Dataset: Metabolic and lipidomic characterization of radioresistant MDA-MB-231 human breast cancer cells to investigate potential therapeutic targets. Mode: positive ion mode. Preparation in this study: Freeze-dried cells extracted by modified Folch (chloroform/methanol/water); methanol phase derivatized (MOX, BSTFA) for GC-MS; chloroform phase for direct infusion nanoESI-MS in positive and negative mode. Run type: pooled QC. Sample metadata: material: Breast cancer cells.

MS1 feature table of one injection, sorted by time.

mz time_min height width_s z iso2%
1008.5 1.82 1.7e4 4 - -
831.9 1.82 1.7e4 4 - -
627.4 1.82 1.6e4 5 - -
733.1 1.82 1.5e4 1 - -
611.1 1.83 3.1e4 5 - -
784.1 1.83 1.7e4 3 - -
684.0 1.83 1.7e4 4 - -
577.4 1.83 1.6e4 3 - -
773.6 1.83 1.5e4 3 - -
623.9 1.83 1.5e4 2 - -
792.0 1.83 1.8e4 5 1 -
1038.5 1.83 1.7e4 14 - -
824.0 1.83 1.7e4 11 - -
629.0 1.83 1.9e4 4 1 -
1036.8 1.83 1.8e4 4 - -
896.6 1.83 1.7e4 8 1 -
1041.9 1.83 1.6e4 4 - -
1043.6 1.83 1.5e4 7 - -
616.8 1.83 1.5e4 10 - -
632.7 1.83 1.5e4 4 - -
835.5 1.83 1.5e4 9 - -
785.2 1.83 2.4e4 5 - -
832.9 1.83 2.0e4 8 - -
606.7 1.83 1.8e4 2 - -
985.9 1.83 1.8e4 7 - -
640.8 1.83 1.5e4 3 - -
578.8 1.83 3.1e4 4 - -
609.6 1.83 2.8e4 18 - -
532.1 1.83 2.6e4 3 1 -
704.7 1.83 1.8e4 3 1 -
1070.8 1.83 1.6e4 4 - -
687.1 1.83 1.5e4 13 - -
768.4 1.84 2.0e4 5 - -
816.2 1.84 1.9e4 2 - -
734.5 1.84 2.9e4 2 - -
721.3 1.84 1.9e4 7 - -
832.0 1.84 1.7e4 7 - -
792.5 1.84 1.6e4 2 - -
754.6 1.84 1.6e4 1 - -
1058.1 1.84 1.5e4 2 - -
834.7 1.84 1.5e4 5 - -
983.1 1.84 1.5e4 2 - -
805.0 1.84 2.8e4 4 - -
508.6 1.84 1.8e4 4 - -
591.5 1.84 1.5e4 1 - -
610.8 1.84 3.2e4 10 - -
817.2 1.84 2.8e4 15 - -
578.6 1.84 2.8e4 10 - -
804.8 1.84 2.8e4 14 - -
811.0 1.84 1.9e4 2 - -
1090.5 1.84 1.8e4 1 - -
616.0 1.84 1.6e4 5 - -
746.7 1.84 1.9e4 1 - -
814.1 1.84 1.7e4 5 - -
776.3 1.84 1.7e4 17 - -
744.3 1.84 1.6e4 2 1 -
748.1 1.84 1.5e4 1 - -
1031.7 1.84 1.5e4 6 - -
594.0 1.85 2.1e4 4 - -
523.0 1.85 1.5e4 3 - -
594.5 1.85 3.0e4 9 - -
782.6 1.85 2.7e4 5 - -
577.9 1.85 2.0e4 4 - -
685.2 1.85 1.9e4 6 - -
718.7 1.85 1.8e4 6 - -
562.8 1.85 2.3e4 4 - -
833.5 1.85 1.7e4 7 - -
816.8 1.85 2.9e4 7 - -
800.0 1.85 2.6e4 4 - -
593.7 1.85 1.9e4 2 - -
720.5 1.86 2.8e4 2 - -
762.6 1.86 2.5e4 7 - -
612.3 1.86 2.0e4 2 - -
564.4 1.86 1.7e4 7 - -
1169.5 1.86 1.6e4 2 - -
772.7 1.86 2.0e4 3 - -
744.5 1.86 1.6e4 12 - -
686.2 1.86 1.5e4 4 - -
758.8 1.86 2.8e4 3 - -
532.1 1.86 2.8e4 7 1 -
821.1 1.86 2.2e4 10 - -
533.0 1.86 1.5e4 4 - -
579.0 1.86 2.7e4 2 - -
1038.0 1.86 1.6e4 3 - -
1072.4 1.86 1.6e4 2 - -
778.5 1.86 1.5e4 1 - -
820.6 1.86 2.6e4 1 - -
783.5 1.86 2.3e4 3 - -
757.8 1.86 1.7e4 1 - -
850.1 1.86 1.6e4 1 - -
1042.2 1.86 1.5e4 7 - -
776.3 1.87 1.7e4 3 - -
1169.3 1.87 1.6e4 6 - -
722.5 1.87 1.6e4 1 - -
733.6 1.87 2.7e4 4 - -
811.4 1.87 1.7e4 2 - -
687.5 1.87 1.6e4 14 - -
785.4 1.87 2.7e4 3 - -
593.9 1.87 2.0e4 7 - -
806.0 1.87 1.8e4 9 - -
692.8 1.87 1.7e4 2 - -
823.4 1.87 1.6e4 6 - -
1039.3 1.87 1.5e4 9 1 -
687.4 1.87 1.9e4 6 1 -
614.7 1.87 1.8e4 3 - -
769.4 1.87 1.6e4 9 - -
686.3 1.87 1.5e4 5 - -
818.1 1.87 3.1e4 2 - -
562.7 1.87 1.8e4 2 - -
590.7 1.87 1.7e4 7 - -
640.4 1.87 1.5e4 1 - -
642.1 1.87 1.5e4 3 - -
596.2 1.88 1.9e4 7 1 -
522.1 1.88 1.6e4 7 - -
1034.3 1.88 1.5e4 7 - -
783.8 1.88 1.5e4 9 - -
1036.2 1.88 2.3e4 5 - -
1168.1 1.88 1.9e4 2 - -
817.7 1.88 1.9e4 2 - -
796.0 1.88 1.6e4 11 - -
522.4 1.88 1.6e4 3 - -
894.3 1.88 1.5e4 2 - -
734.5 1.88 2.9e4 5 - -
585.1 1.88 1.9e4 5 - -
747.3 1.88 1.6e4 2 - -
734.2 1.88 2.2e4 2 - -
825.7 1.88 1.7e4 4 - -
684.4 1.88 1.6e4 1 - -
1070.3 1.88 1.6e4 4 - -
830.6 1.88 1.5e4 2 - -
640.7 1.88 1.6e4 6 - -
607.6 1.88 1.6e4 2 - -
794.4 1.88 1.5e4 8 - -
1009.7 1.89 2.6e4 1 - -
833.0 1.89 2.4e4 4 - -
834.8 1.89 2.1e4 7 - -
768.5 1.89 2.1e4 7 - -
817.7 1.89 2.0e4 1 - -
809.7 1.89 1.9e4 4 1 -
1169.4 1.89 1.7e4 3 - -
593.3 1.89 1.5e4 1 - -
773.2 1.89 1.5e4 3 - -
608.6 1.89 2.6e4 6 - -
686.0 1.89 1.7e4 13 - -
1054.9 1.89 1.6e4 1 - -
807.6 1.89 1.5e4 3 - -
565.2 1.89 1.5e4 3 - -
746.5 1.89 2.8e4 5 - -
895.1 1.89 2.0e4 5 - -
706.4 1.89 1.8e4 10 - -
684.0 1.89 2.4e4 2 - -
626.5 1.89 1.8e4 4 - -
1042.8 1.89 1.5e4 7 - -
789.5 1.90 3.0e4 8 - -
896.2 1.90 2.5e4 6 - -
824.8 1.90 1.9e4 16 - -
773.0 1.90 1.6e4 7 - -
565.2 1.90 1.5e4 2 - -
703.2 1.90 2.0e4 4 - -
1014.4 1.90 2.5e4 6 - -
747.5 1.90 2.0e4 3 - -
1169.3 1.90 1.7e4 3 - -
769.4 1.90 1.5e4 3 - -
944.1 1.90 1.5e4 2 - -
784.6 1.90 3.0e4 5 - -
894.8 1.90 1.8e4 4 - -
757.9 1.90 1.7e4 2 - -
796.6 1.90 1.6e4 4 - -
831.1 1.90 1.6e4 2 - -
752.4 1.90 1.5e4 4 - -
591.2 1.90 1.5e4 4 - -
896.9 1.91 1.8e4 4 - -
633.0 1.91 1.6e4 8 - -
537.2 1.91 1.6e4 3 - -
1036.8 1.91 1.8e4 5 - -
782.5 1.91 2.5e4 3 - -
703.5 1.91 2.0e4 8 - -
629.0 1.91 1.5e4 7 - -
1031.9 1.91 2.1e4 1 - -
783.9 1.91 1.6e4 3 - -
671.2 1.91 1.6e4 4 - -
480.6 1.91 1.5e4 4 - -
774.9 1.91 1.9e4 5 - -
759.9 1.92 3.1e4 2 - -
627.0 1.92 1.9e4 4 - -
612.2 1.92 1.6e4 6 - -
896.5 1.92 1.5e4 1 - -
563.6 1.92 2.2e4 2 - -
985.1 1.92 2.0e4 5 - -
613.3 1.92 1.7e4 5 - -
622.2 1.92 1.6e4 2 - -
585.1 1.92 2.1e4 6 - -
508.5 1.92 1.9e4 3 - -
984.8 1.92 1.6e4 7 - -
591.6 1.92 1.5e4 3 - -
797.0 1.92 1.5e4 5 - -
744.5 1.92 1.5e4 6 1 -
563.1 1.92 3.2e4 8 - -
735.4 1.92 1.6e4 9 - -
720.4 1.93 3.3e4 8 - -
759.7 1.93 2.6e4 5 - -
595.2 1.93 2.5e4 3 - -
772.5 1.93 1.7e4 5 - -
720.0 1.93 2.2e4 2 - -
896.0 1.93 2.0e4 4 - -
1041.5 1.93 1.8e4 3 - -
578.7 1.93 2.6e4 2 - -
594.3 1.93 2.5e4 3 - -
595.8 1.93 1.9e4 4 - -
835.3 1.93 1.5e4 5 - -
579.3 1.93 1.5e4 2 - -
761.2 1.94 3.0e4 1 - -
720.9 1.94 1.6e4 3 - -
564.4 1.94 1.6e4 1 - -
820.5 1.94 3.0e4 2 - -
775.1 1.94 2.0e4 4 - -
985.3 1.94 2.2e4 2 - -
799.4 1.94 1.8e4 2 - -
705.0 1.94 1.7e4 2 - -
808.6 1.94 1.6e4 2 - -
785.0 1.94 2.6e4 2 - -
943.9 1.94 1.5e4 2 - -
536.1 1.94 1.5e4 1 - -
815.3 1.94 2.2e4 4 - -
562.6 1.94 2.0e4 1 - -
809.2 1.94 2.0e4 5 - -
595.8 1.94 1.8e4 9 - -
797.6 1.94 1.7e4 8 - -
504.6 1.95 1.5e4 5 - -
826.7 1.95 1.5e4 3 1 -
687.4 1.95 1.5e4 4 - -
821.0 1.95 2.1e4 5 - -
703.8 1.95 1.8e4 4 - -
522.4 1.95 1.6e4 5 - -
685.9 1.95 1.6e4 4 - -
788.9 1.95 2.9e4 1 - -
828.4 1.95 1.6e4 2 - -
1040.4 1.95 1.5e4 4 - -
733.5 1.95 2.5e4 5 - -
1169.5 1.95 1.7e4 1 - -
721.5 1.96 1.8e4 1 - -
1061.2 1.96 2.1e4 1 - -
687.1 1.96 1.7e4 8 - -
1014.7 1.96 1.9e4 1 - -
578.7 1.96 2.9e4 0 - -
1054.3 1.96 1.8e4 3 - -
792.9 1.97 1.5e4 5 - -
824.9 1.97 1.6e4 2 - -
759.2 1.97 2.7e4 8 - -
759.8 1.97 2.6e4 1 - -
1043.0 1.97 1.6e4 3 1 -
746.3 1.97 2.4e4 3 - -
798.5 1.97 2.3e4 5 - -
793.1 1.97 1.7e4 1 - -
817.0 1.98 2.4e4 3 - -
750.3 1.98 1.8e4 3 - -
821.5 1.98 1.5e4 0 - -
624.9 1.98 2.2e4 2 - -
614.3 1.98 1.6e4 2 - -
705.5 1.99 1.5e4 2 - -
